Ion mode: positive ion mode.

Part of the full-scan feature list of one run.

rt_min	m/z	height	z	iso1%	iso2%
17.30	561.511	2.6e1	-	-	-
17.30	494.468	2.2e1	-	-	-
17.30	519.473	2.1e1	-	-	-
17.30	521.486	1.8e1	-	-	-
17.30	768.727	1.1e1	-	-	-
17.31	698.634	2.7e1	-	-	-
17.31	531.389	2.5e1	-	-	-
17.31	735.709	1.7e1	-	-	-
17.31	147.939	1.1e1	-	-	-
17.32	651.648	4.9e1	-	-	-
17.32	548.507	4.4e1	-	-	-
17.32	603.561	3.7e1	-	-	-
17.32	649.646	3.7e1	-	-	-
17.32	558.512	2.6e1	-	-	-
17.32	689.662	2.5e1	-	-	-
17.33	678.670	5.3e1	-	-	-
17.33	562.533	4.3e1	-	-	-
17.33	686.653	3.1e1	-	-	-
17.33	679.660	2.7e1	-	-	-
17.33	693.687	2.1e1	-	-	-
17.33	438.382	1.4e1	-	-	-
17.34	644.606	4.9e1	-	-	-
17.34	102.128	4.4e1	-	-	-
17.34	182.195	3.5e1	-	-	-
17.34	413.272	2.2e1	-	-	-
17.34	748.730	1.9e1	-	-	-
17.34	452.401	1.0e1	-	-	-
17.34	588.541	4.7e1	-	-	-
17.34	560.514	3.7e1	-	-	-
17.34	509.488	2.0e1	-	-	-
17.34	419.317	1.6e1	-	-	-
17.35	102.093	2.0e1	-	-	-
17.35	770.729	1.6e1	-	-	-
17.36	658.620	4.7e1	-	-	-
17.36	591.566	4.1e1	-	-	-
17.36	677.672	3.1e1	-	-	-
17.36	798.685	7.1e0	-	-	-
17.37	656.592	3.2e1	-	-	-
17.38	660.637	4.9e1	-	-	-
17.38	633.600	4.5e1	-	-	-
17.38	577.543	3.6e1	-	-	-
17.38	522.504	3.4e1	-	-	-
17.38	682.639	3.2e1	-	-	-
17.38	716.709	2.6e1	-	-	-
17.38	546.501	2.4e1	-	-	-
17.38	511.484	2.0e1	-	-	-
17.38	518.482	1.7e1	-	-	-
17.39	688.648	4.4e1	-	-	-
17.39	273.171	3.8e1	-	-	-
17.39	684.633	3.3e1	-	-	-
17.39	617.569	3.3e1	-	-	-
17.39	673.631	3.0e1	-	-	-
17.39	639.665	2.5e1	-	-	-
17.39	712.682	2.3e1	-	-	-
17.39	466.435	1.5e1	-	-	-
17.39	647.619	4.5e1	-	-	-
17.39	579.557	4.5e1	-	-	-
17.39	487.359	2.9e1	-	-	-
17.39	734.709	2.7e1	-	-	-
17.39	583.604	2.5e1	-	-	-
17.39	655.585	2.1e1	-	-	-
17.39	764.735	1.8e1	-	-	-
17.39	542.569	1.6e1	-	-	-
17.40	562.529	5.0e1	-	-	-
17.40	652.662	4.8e1	-	-	-
17.40	593.575	4.6e1	-	-	-
17.40	635.614	4.2e1	-	-	-
17.40	576.540	4.1e1	-	-	-
17.40	631.593	3.5e1	-	-	-
17.40	611.629	2.8e1	-	-	-
17.40	780.740	1.2e1	-	-	-
17.41	621.607	5.1e1	-	-	-
17.41	326.350	3.5e1	-	-	-
17.41	614.565	3.5e1	-	-	-
17.41	659.611	3.0e1	-	-	-
17.41	670.614	2.6e1	-	-	-
17.41	685.604	2.0e1	-	-	-
17.42	589.539	2.8e1	-	-	-
17.42	549.521	2.7e1	-	-	-
17.42	572.516	2.6e1	-	-	-
17.42	129.994	1.8e1	-	-	-
17.42	489.398	1.3e1	-	-	-
17.43	623.619	3.9e1	-	-	-
17.43	105.956	1.0e1	-	-	-
17.44	554.566	5.1e1	-	-	-
17.44	630.592	4.3e1	-	-	-
17.44	771.465	4.0e1	-	-	-
17.44	629.578	3.4e1	-	-	-
17.44	443.343	2.1e1	-	-	-
17.44	472.484	1.1e1	-	-	-
17.44	674.658	4.8e1	-	-	-
17.44	609.616	4.6e1	-	-	-
17.44	508.482	2.7e1	-	-	-
17.44	671.617	2.4e1	-	-	-
17.44	399.312	2.3e1	-	-	-
17.44	493.445	1.6e1	-	-	-
17.45	616.580	4.4e1	-	-	-
17.45	573.514	3.5e1	-	-	-
17.45	506.472	2.0e1	-	-	-
17.46	595.596	4.4e1	-	-	-
17.46	663.653	3.9e1	-	-	-
17.46	226.955	3.1e1	-	-	-
17.46	586.527	3.0e1	-	-	-
17.46	553.541	2.9e1	-	-	-
17.46	496.500	1.6e1	-	-	-
17.46	713.687	1.3e1	-	-	-
17.46	149.929	9.1e0	-	-	-
17.46	228.201	8.1e0	-	-	-
17.47	647.614	5.0e1	-	-	-
17.47	628.574	3.7e1	-	-	-
17.47	687.627	3.4e1	-	-	-
17.47	651.639	3.2e1	-	-	-
17.47	559.493	2.5e1	-	-	-
17.47	511.506	2.0e1	-	-	-
17.48	536.517	4.5e1	-	-	-
17.48	524.519	3.8e1	-	-	-
17.48	642.591	3.3e1	-	-	-
17.48	666.599	2.4e1	-	-	-
17.48	158.967	2.2e1	-	-	-
17.48	569.604	2.0e1	-	-	-
17.48	507.475	1.6e1	-	-	-
17.48	727.683	1.3e1	-	-	-
17.49	554.562	5.0e1	-	-	-
17.49	579.564	5.0e1	-	-	-
17.49	607.597	4.9e1	-	-	-
17.49	522.500	3.3e1	-	-	-
17.49	679.663	2.7e1	-	-	-
17.49	653.680	2.3e1	-	-	-
17.49	711.662	2.2e1	-	-	-
17.49	764.692	1.8e1	-	-	-
17.49	774.715	1.3e1	-	-	-
17.49	407.350	7.1e0	-	-	-
17.50	632.620	5.2e1	-	-	-
17.50	658.607	4.7e1	-	-	-
17.50	540.552	4.2e1	-	-	-
17.50	217.112	2.3e1	-	-	-
17.50	519.465	1.8e1	-	-	-
17.50	590.570	4.8e1	-	-	-
17.50	273.174	4.3e1	-	-	-
17.50	645.596	3.6e1	-	-	-
17.50	597.610	2.9e1	-	-	-
17.50	541.556	2.8e1	-	-	-
17.50	737.741	1.7e1	-	-	-
17.50	171.149	1.6e1	-	-	-
17.51	649.637	4.9e1	-	-	-
17.51	614.551	4.5e1	-	-	-
17.51	605.581	4.3e1	-	-	-
17.51	413.276	2.3e1	-	-	-
17.52	582.581	5.3e1	-	-	-
17.52	603.559	5.3e1	-	-	-
17.52	616.572	5.1e1	-	-	-
17.52	593.571	4.8e1	-	-	-
17.52	536.507	4.5e1	-	-	-
17.52	550.541	4.3e1	-	-	-
17.52	644.605	4.3e1	-	-	-
17.52	609.609	4.2e1	-	-	-
17.52	672.644	3.6e1	-	-	-
17.52	549.511	3.4e1	-	-	-
17.52	560.513	3.2e1	-	-	-
17.52	570.475	2.8e1	-	-	-
17.52	643.582	2.6e1	-	-	-
17.52	391.290	2.1e1	1	33	-
17.52	102.092	1.6e1	-	-	-
17.52	468.438	1.3e1	-	-	-
17.52	479.435	1.3e1	-	-	-
17.52	229.149	1.2e1	-	-	-
17.52	788.780	1.2e1	-	-	-
17.53	678.677	4.9e1	1	53	-
17.53	676.665	4.9e1	-	-	-
17.53	576.546	4.8e1	-	-	-
17.54	686.650	3.2e1	-	-	-
17.54	494.472	2.3e1	-	-	-
17.54	304.979	1.4e1	-	-	-
17.55	534.497	3.6e1	-	-	-
17.55	339.352	2.5e1	-	-	-
17.55	512.522	2.3e1	-	-	-
17.55	571.491	1.8e1	-	-	-
17.55	503.431	1.1e1	-	-	-
17.55	355.291	9.9e0	-	-	-
17.55	619.593	4.4e1	-	-	-
17.55	574.540	4.3e1	-	-	-
17.55	273.169	3.8e1	-	-	-
17.55	688.652	3.8e1	-	-	-
17.55	551.528	3.5e1	-	-	-
17.55	668.615	3.5e1	-	-	-
17.55	523.507	2.2e1	-	-	-
17.55	454.436	8.1e0	-	-	-
17.56	660.632	5.1e1	-	-	-
17.56	564.556	4.9e1	-	-	-
17.56	614.567	2.9e1	-	-	-
17.56	526.537	2.8e1	-	-	-
17.56	525.512	2.0e1	-	-	-
17.56	747.746	2.0e1	-	-	-
17.56	707.726	1.9e1	-	-	-
17.56	742.692	1.8e1	-	-	-
17.56	737.638	1.3e1	-	-	-
17.57	621.601	5.2e1	-	-	-
17.57	637.636	4.6e1	-	-	-
17.57	577.556	4.2e1	-	-	-
17.57	588.543	3.2e1	-	-	-
17.57	698.651	3.1e1	-	-	-
17.57	572.512	2.8e1	-	-	-
17.57	533.485	2.0e1	-	-	-
17.58	201.238	4.4e1	-	-	-
17.58	182.195	3.9e1	-	-	-
17.58	617.572	3.6e1	-	-	-
17.58	699.656	2.4e1	-	-	-
17.58	517.454	1.2e1	-	-	-
17.58	468.462	8.1e0	-	-	-
17.59	128.146	3.6e1	-	-	-
17.59	537.510	2.4e1	-	-	-
17.59	586.524	2.4e1	-	-	-
17.59	259.159	1.6e1	-	-	-
17.59	116.112	1.5e1	-	-	-
17.60	588.551	4.3e1	-	-	-
17.60	535.490	2.2e1	-	-	-
17.61	413.269	2.6e1	-	-	-
17.61	730.692	2.4e1	-	-	-
17.61	518.472	1.6e1	-	-	-
17.61	554.577	4.1e1	-	-	-
17.61	643.599	2.8e1	-	-	-
17.61	326.883	2.5e1	-	-	-
17.61	544.494	2.3e1	-	-	-
17.61	709.658	2.2e1	-	-	-
17.61	693.577	1.4e1	-	-	-
17.62	682.630	3.9e1	-	-	-
17.62	716.681	3.4e1	-	-	-
17.62	870.773	2.3e1	-	-	-
17.63	676.649	5.2e1	-	-	-
17.63	690.675	4.7e1	-	-	-
17.63	633.599	4.4e1	-	-	-
17.63	581.587	3.2e1	-	-	-
17.63	546.492	2.4e1	-	-	-
17.63	545.468	2.0e1	-	-	-
17.64	672.626	5.2e1	-	-	-
17.64	644.598	4.2e1	-	-	-
17.64	634.881	4.1e1	-	-	-
17.64	536.522	3.6e1	-	-	-
17.64	508.476	2.6e1	-	-	-
17.64	613.535	2.6e1	-	-	-
17.64	747.693	2.0e1	-	-	-
17.64	906.837	1.8e1	-	-	-
17.65	770.849	3.8e1	-	-	-
17.65	600.545	3.7e1	-	-	-
17.65	838.831	3.5e1	-	-	-
17.65	704.689	3.3e1	-	-	-
17.65	401.948	3.0e1	-	-	-
17.65	716.701	2.4e1	-	-	-
17.65	518.463	1.8e1	-	-	-
17.66	666.650	5.3e1	-	-	-
17.66	702.868	4.8e1	-	-	-
17.66	628.568	4.2e1	-	-	-
17.66	469.934	4.1e1	-	-	-
17.66	686.631	3.8e1	-	-	-
17.66	675.630	3.3e1	-	-	-
17.66	627.580	2.9e1	-	-	-
17.66	938.788	2.7e1	-	-	-
17.66	520.486	2.4e1	-	-	-
17.66	751.752	2.0e1	-	-	-
17.66	462.858	1.6e1	-	-	-
17.66	568.575	5.0e1	-	-	-
17.66	677.662	4.5e1	-	-	-
17.66	802.791	3.7e1	-	-	-
17.66	1178.765	1.6e1	-	-	-
17.67	730.681	3.5e1	-	-	-
17.67	698.673	3.4e1	-	-	-
17.67	129.991	3.0e1	-	-	-
17.67	736.678	2.8e1	-	-	-
17.67	741.872	2.7e1	-	-	-
17.67	626.558	2.3e1	-	-	-
17.67	498.501	2.3e1	-	-	-
17.67	731.714	2.1e1	-	-	-
17.67	1006.741	1.2e1	-	-	-
17.68	540.558	4.2e1	-	-	-
17.68	601.538	3.8e1	-	-	-
17.68	527.449	2.1e1	-	-	-
17.69	623.622	5.2e1	-	-	-
17.69	560.511	3.9e1	-	-	-
17.69	522.493	3.5e1	-	-	-
17.70	672.633	4.7e1	-	-	-
17.70	524.521	3.4e1	-	-	-
17.70	748.717	3.0e1	-	-	-
17.71	680.665	4.8e1	-	-	-
17.71	647.616	4.5e1	-	-	-
17.71	609.464	4.4e1	-	-	-
17.71	587.513	3.8e1	-	-	-
17.71	273.175	3.7e1	-	-	-
17.71	575.530	3.5e1	-	-	-
17.71	570.592	2.5e1	-	-	-
17.71	537.922	2.1e1	-	-	-
17.72	578.570	4.8e1	-	-	-
17.72	609.599	4.6e1	-	-	-
17.72	659.612	4.0e1	-	-	-
17.72	553.543	3.5e1	-	-	-
17.72	628.576	3.5e1	-	-	-
17.72	686.649	3.9e1	-	-	-
17.72	655.585	3.3e1	-	-	-
17.72	685.633	3.0e1	-	-	-
17.72	641.574	2.8e1	-	-	-
17.72	909.795	1.1e1	-	-	-
17.73	550.532	5.3e1	-	-	-
17.73	616.589	4.3e1	-	-	-
17.73	537.507	3.2e1	-	-	-
17.73	545.482	2.3e1	-	-	-
17.73	519.470	2.0e1	-	-	-
17.74	602.552	5.0e1	-	-	-
17.74	677.652	4.9e1	-	-	-
17.74	562.526	4.6e1	-	-	-
17.74	561.511	3.0e1	-	-	-
17.74	495.480	1.9e1	-	-	-
17.74	517.443	1.8e1	-	-	-
17.74	339.353	1.7e1	-	-	-
17.75	607.585	5.3e1	-	-	-
17.75	579.559	4.6e1	-	-	-
17.75	732.727	3.0e1	-	-	-
17.75	520.480	2.8e1	-	-	-
17.75	559.500	2.7e1	-	-	-
17.75	695.694	2.3e1	-	-	-
17.75	530.471	1.6e1	-	-	-
17.75	909.781	1.2e1	-	-	-
17.75	834.736	9.1e0	-	-	-
17.76	567.573	4.1e1	-	-	-
17.76	670.620	3.4e1	-	-	-
17.76	684.634	3.1e1	-	-	-
17.76	571.494	2.8e1	-	-	-
17.76	726.697	2.1e1	-	-	-
17.77	633.614	5.0e1	-	-	-
17.77	645.608	4.9e1	-	-	-
17.77	676.669	4.6e1	-	-	-
17.77	686.644	4.5e1	-	-	-
17.77	589.545	4.1e1	-	-	-
17.77	563.524	3.8e1	-	-	-
17.77	744.705	3.5e1	-	-	-
17.77	642.599	3.2e1	-	-	-
17.77	687.643	3.2e1	-	-	-
17.77	612.628	2.4e1	-	-	-
17.77	506.458	2.0e1	-	-	-
17.77	756.713	1.9e1	-	-	-
17.77	407.328	1.8e1	-	-	-
17.77	745.692	1.7e1	-	-	-
17.77	605.573	4.9e1	-	-	-
17.77	603.565	4.8e1	-	-	-
17.77	575.537	3.4e1	-	-	-
17.78	588.549	4.8e1	-	-	-
17.78	617.569	4.6e1	-	-	-
17.78	746.712	2.5e1	-	-	-
17.78	613.546	2.4e1	-	-	-
17.79	217.107	1.9e1	-	-	-
17.82	152.956	5.2e1	-	-	-
17.82	224.992	3.2e1	-	-	-
17.82	422.805	3.1e1	-	-	-
17.82	418.802	2.7e1	-	-	-
17.83	178.996	3.6e1	-	-	-
17.83	420.802	3.5e1	-	-	-
17.83	475.722	3.3e1	-	-	-
17.83	108.966	2.3e1	-	-	-
17.83	399.821	2.5e1	-	-	-
17.84	124.959	2.4e1	-	-	-
17.84	215.891	1.6e1	-	-	-
17.85	126.970	3.3e1	-	-	-
17.85	138.972	2.6e1	-	-	-
17.87	244.892	1.6e1	-	-	-
17.88	370.845	4.2e1	-	-	-
17.88	353.847	3.3e1	-	-	-
17.88	446.719	3.1e1	-	-	-
17.88	253.914	2.8e1	-	-	-
17.88	283.913	2.1e1	-	-	-
17.88	429.732	1.5e1	-	-	-
17.88	341.812	4.7e1	-	-	-
17.88	133.932	4.2e1	-	-	-
17.88	130.013	1.1e1	-	-	-
17.89	293.861	4.1e1	-	-	-
17.89	358.822	3.2e1	-	-	-
17.89	410.772	1.7e1	-	-	-
17.89	432.734	9.4e0	-	-	-
17.90	127.968	1.9e1	-	-	-
17.90	117.969	1.1e1	-	-	-
17.91	169.984	4.4e1	-	-	-
17.91	420.792	4.0e1	-	-	-
17.91	109.023	1.9e1	-	-	-
17.91	158.004	1.9e1	-	-	-
17.92	185.992	4.1e1	-	-	-
17.92	140.963	3.2e1	-	-	-
17.92	145.933	2.6e1	-	-	-
17.92	301.890	2.3e1	-	-	-
17.92	153.958	2.1e1	-	-	-
17.93	169.980	5.2e1	-	-	-
17.93	422.790	1.2e1	-	-	-
17.94	137.988	3.2e1	-	-	-
17.94	512.827	3.0e1	-	-	-
17.94	144.984	2.8e1	-	-	-
17.94	190.977	6.1e0	-	-	-
17.95	276.897	2.3e1	-	-	-
17.95	158.000	1.6e1	-	-	-
17.95	102.097	1.2e1	-	-	-
17.96	256.895	2.9e1	-	-	-
17.96	110.965	1.0e1	-	-	-
17.97	110.522	3.5e1	-	-	-
17.97	126.964	2.5e1	-	-	-
17.97	244.880	1.9e1	-	-	-
